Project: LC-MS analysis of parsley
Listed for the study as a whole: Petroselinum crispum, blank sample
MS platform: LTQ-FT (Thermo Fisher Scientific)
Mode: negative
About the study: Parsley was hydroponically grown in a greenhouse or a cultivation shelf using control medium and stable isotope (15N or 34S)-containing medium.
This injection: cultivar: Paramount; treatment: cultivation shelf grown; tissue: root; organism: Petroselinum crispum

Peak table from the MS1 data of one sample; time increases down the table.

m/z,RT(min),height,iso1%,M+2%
503.249,48.95,1.5e5,24,-
677.282,49.03,3.1e5,39,-
729.097,49.11,1.5e6,33,13
571.239,49.11,5.7e5,30,-
713.245,49.11,1.2e5,41,-
1045.339,49.17,7.7e5,51,24
735.141,49.32,7.2e6,35,10
565.214,49.32,1.6e5,-,-
1103.220,49.32,1.1e5,104,-
647.161,49.39,7.2e5,35,-
869.319,49.39,1.1e5,46,-
627.156,49.58,4.9e5,31,-
821.214,49.67,3.9e5,41,12
871.322,49.67,3.5e5,45,18
753.312,49.67,3.3e5,43,12
673.249,49.85,7.2e5,38,-
691.148,49.85,1.2e5,-,-
911.297,49.85,1.1e5,-,-
653.171,49.91,4.1e5,33,-
632.107,49.91,3.9e5,34,11
637.214,49.91,1.2e5,32,-
867.293,49.98,1.3e5,39,-
517.098,50.11,1.0e6,28,5
1035.205,50.11,8.5e5,54,20
473.109,50.11,6.7e5,24,5
563.104,50.11,4.9e5,29,7
269.045,50.11,3.6e5,15,-
1203.320,50.11,1.5e5,-,-
685.213,50.18,8.9e5,35,9
511.055,50.18,1.4e5,19,-
765.151,50.18,1.1e5,32,-
553.213,50.25,2.7e5,25,-
579.301,50.25,1.6e5,35,-
503.083,50.25,1.2e5,26,-
705.202,50.38,4.9e5,34,10
493.229,50.51,4.8e5,21,-
451.092,50.51,1.3e5,19,-
569.187,50.58,1.5e5,-,-
481.229,50.64,1.4e5,-,-
657.240,50.69,3.5e5,35,10
543.172,50.75,7.7e5,26,6
497.166,50.75,3.4e5,28,-
560.162,50.75,1.9e5,-,-
799.177,50.75,1.1e5,38,-
549.161,50.80,2.2e5,28,-
715.224,50.86,5.9e5,35,9
798.260,50.86,1.1e5,-,-
732.214,50.86,1.1e5,-,-
871.322,50.98,1.9e6,44,22
937.312,51.05,1.5e6,54,17
891.307,51.05,2.7e5,51,21
1021.255,51.05,2.4e5,49,-
777.186,51.12,2.4e5,39,9
669.218,51.18,5.3e6,38,10
1339.443,51.18,1.7e5,84,34
1111.364,51.18,1.5e5,54,17
905.285,51.24,3.9e5,51,20
413.145,51.24,3.6e5,20,-
1127.361,51.24,3.0e5,52,24
518.076,51.44,1.1e5,28,-
493.228,51.63,2.0e5,25,-
683.197,51.63,1.5e5,41,-
543.171,51.77,7.4e5,27,6
717.202,51.77,2.2e5,37,-
651.155,51.77,2.0e5,30,8
605.150,51.77,1.5e5,34,-
685.263,51.77,1.4e5,39,-
597.055,51.88,1.3e5,29,-
869.307,51.88,1.2e5,44,-
579.229,51.97,5.2e5,27,6
719.218,52.03,5.2e5,37,10
693.166,52.16,7.2e5,33,12
537.091,52.16,1.2e5,21,7
871.321,52.24,1.3e6,45,21
413.145,52.32,1.4e5,20,-
710.306,52.32,1.3e5,41,-
791.203,52.40,3.1e5,36,11
725.244,52.67,2.1e5,38,11
427.161,52.83,1.2e5,21,-
695.235,53.14,1.5e5,38,-
583.166,53.19,7.0e5,28,9
539.176,53.19,1.5e5,29,-
1019.307,53.19,1.1e5,55,-
837.260,53.28,2.7e5,49,-
740.269,53.28,2.2e5,35,-
685.258,53.28,1.6e5,32,-
889.289,53.48,1.6e5,54,19
803.202,53.73,1.3e5,42,-
855.325,53.79,1.3e5,38,-
1117.541,53.86,5.0e6,70,20
1163.546,53.86,4.2e6,61,24
1118.044,53.86,2.4e6,147,-
1120.554,53.86,2.2e5,-,-
1246.585,53.86,1.6e5,68,-
805.219,53.92,2.9e5,41,-
743.218,54.09,1.6e5,40,-
577.122,54.51,1.2e5,25,-
667.202,54.79,1.9e5,37,-
564.238,54.99,6.1e5,31,8
740.268,55.14,4.6e5,40,15
745.233,55.23,1.6e5,37,-
919.301,55.59,1.7e5,52,25
663.122,55.82,1.3e5,28,12
829.217,55.90,1.7e5,45,13
796.288,56.06,1.5e5,45,-
1087.533,56.14,3.2e5,61,20
1133.536,56.14,2.9e5,62,23
796.288,56.58,7.6e5,43,20
955.489,56.74,8.2e5,55,16
1001.495,56.74,3.4e5,54,-
831.234,56.97,1.3e5,44,13
740.269,57.07,1.5e5,35,14
796.288,57.73,1.7e6,42,20
738.253,58.09,3.0e5,-,-
772.296,58.39,1.3e5,42,16
739.267,58.48,3.8e5,38,17
564.238,58.48,2.4e5,34,8
559.277,58.58,1.2e5,-,-
937.368,58.68,1.1e5,52,23
466.244,59.16,2.6e5,26,-
764.317,59.24,8.8e5,42,15
596.264,59.39,2.0e5,34,7
580.233,59.47,1.8e5,26,10
548.243,59.62,1.3e5,32,-
780.296,59.91,1.4e5,41,-
796.288,60.17,1.6e5,44,25
564.238,60.26,1.1e5,32,-
635.275,60.36,1.5e5,36,-
566.254,60.46,3.6e5,28,9
1026.325,60.70,1.2e5,51,32
710.343,60.79,1.3e5,-,-
786.312,60.79,1.3e5,41,13
796.288,61.05,1.7e5,43,23
726.289,61.57,2.4e5,37,14
710.343,61.57,1.3e5,34,-
636.258,61.65,4.2e5,34,10
451.244,61.65,3.3e5,26,-
329.233,61.94,1.6e5,19,-
796.289,62.02,6.1e5,42,19
1129.482,62.18,1.0e7,64,32
306.076,62.18,1.1e6,9,4
1129.986,62.18,4.7e5,46,11
564.238,62.23,1.8e7,30,9
1412.107,62.23,5.3e5,153,-
780.295,62.32,2.1e5,47,-
596.264,63.03,1.4e5,35,-
780.294,63.11,3.6e5,40,17
507.216,63.29,2.1e5,28,7
576.238,63.29,1.5e5,33,-
403.224,63.29,1.1e5,27,-
780.294,64.34,2.0e5,42,19
378.174,64.68,2.1e5,20,-
757.355,64.68,1.3e5,44,-
1001.494,64.73,2.7e6,55,19
1334.673,64.73,1.3e5,73,41
955.490,64.79,1.3e6,55,17
955.991,64.79,1.7e5,23,-
566.253,65.15,1.5e5,32,-
748.321,66.11,5.0e5,41,13
859.281,66.20,1.1e5,50,-
632.300,67.43,2.3e6,35,11
575.224,67.92,3.7e5,32,-
688.202,68.20,1.8e5,38,10
925.479,68.20,1.5e5,52,17
625.207,68.27,5.2e5,40,10
671.212,68.27,2.7e5,40,12
548.243,68.92,3.7e5,31,8
620.264,69.27,2.2e5,33,-
550.258,69.44,2.8e5,30,8
710.295,69.44,1.2e5,35,10
632.300,69.84,3.0e6,36,11
793.437,69.84,1.9e5,44,13
839.443,69.84,1.6e5,48,15
548.243,70.23,1.4e7,30,8
1097.494,70.23,8.4e6,62,30
306.077,70.23,5.8e5,11,4
1109.458,70.23,3.2e5,59,40
1372.623,70.23,1.3e5,93,-
560.207,70.32,3.1e5,34,-
646.316,70.59,5.2e5,38,12
669.196,71.09,2.4e5,42,10
623.191,71.09,1.5e5,37,10
923.311,71.16,1.3e5,55,-
387.229,71.48,1.5e5,25,4
909.332,71.48,1.3e5,56,17
721.363,71.57,3.8e5,37,9
491.222,71.57,1.1e5,30,-
251.071,73.09,4.1e6,18,2
503.149,73.09,1.8e6,34,7
401.208,73.26,4.3e5,23,4
405.239,74.16,6.7e5,24,3
983.310,74.48,1.5e5,61,21
403.224,74.80,1.5e5,24,-
511.218,74.98,2.3e5,27,7
433.186,74.98,1.9e5,25,4
528.208,75.05,3.4e5,26,5
501.189,75.05,1.7e5,26,33
330.979,75.05,1.3e5,7,-
696.332,75.19,1.4e5,44,13
727.238,75.46,2.6e6,43,11
937.307,75.63,2.0e5,59,21
723.379,75.81,1.9e6,38,10
677.374,75.81,1.9e5,36,9
867.380,76.09,2.5e6,51,15
479.192,76.09,1.2e6,26,5
496.182,76.09,6.0e5,26,5
433.186,76.09,4.1e5,-,-
175.025,76.09,2.5e5,7,-
469.163,76.09,2.3e5,25,29
562.229,76.09,2.1e5,30,7
609.219,76.09,1.5e5,32,8
903.356,76.09,1.2e5,56,46
937.306,76.21,2.2e5,58,19
713.259,76.28,8.4e5,44,11
759.265,76.28,1.1e5,48,-
698.347,76.37,1.3e5,41,12
405.239,76.89,1.3e5,23,3
723.379,77.32,3.2e5,39,10
625.207,78.13,1.1e6,39,10
671.212,78.13,4.4e5,38,11
403.224,78.20,2.0e5,25,3
476.278,78.55,1.6e6,26,5
953.563,78.55,3.0e5,50,-
401.208,78.79,6.7e5,24,4
699.379,78.99,3.3e5,36,9
1054.450,79.50,1.9e5,57,31
725.223,79.80,1.1e5,38,11
476.278,79.90,9.0e5,25,4
559.312,80.43,1.7e5,31,7
699.379,80.81,1.6e5,35,9
725.395,81.33,1.3e5,39,9
709.228,81.76,1.3e5,47,-
937.306,82.20,3.2e5,60,20
564.330,82.85,2.6e6,29,6
1083.663,82.85,2.6e5,55,21
380.976,82.97,1.1e5,10,-
937.306,83.22,1.2e5,58,20
520.267,84.10,4.3e5,27,5
452.278,84.24,5.4e5,23,4
564.330,84.69,1.3e6,30,7
387.228,85.20,9.1e5,24,4
561.328,85.58,4.6e5,31,7
478.293,86.70,1.5e5,25,-
1038.455,86.76,1.3e5,64,31
835.389,87.68,1.4e6,50,16
453.168,87.68,2.5e5,26,31
463.197,87.68,2.5e5,26,5
417.191,87.68,2.3e5,-,-
480.187,87.68,2.2e5,25,5
175.025,87.68,1.4e5,8,-
546.234,87.68,1.2e5,27,10
871.366,87.68,1.1e5,48,49
494.969,91.64,1.1e5,11,-
540.330,93.49,4.5e5,28,6
544.966,100.77,4.0e5,12,1
480.970,100.77,1.4e5,11,-
473.291,100.77,1.3e5,-,-
453.271,102.53,2.3e5,31,9
443.242,102.79,1.3e5,-,-
633.400,104.28,1.6e5,37,9
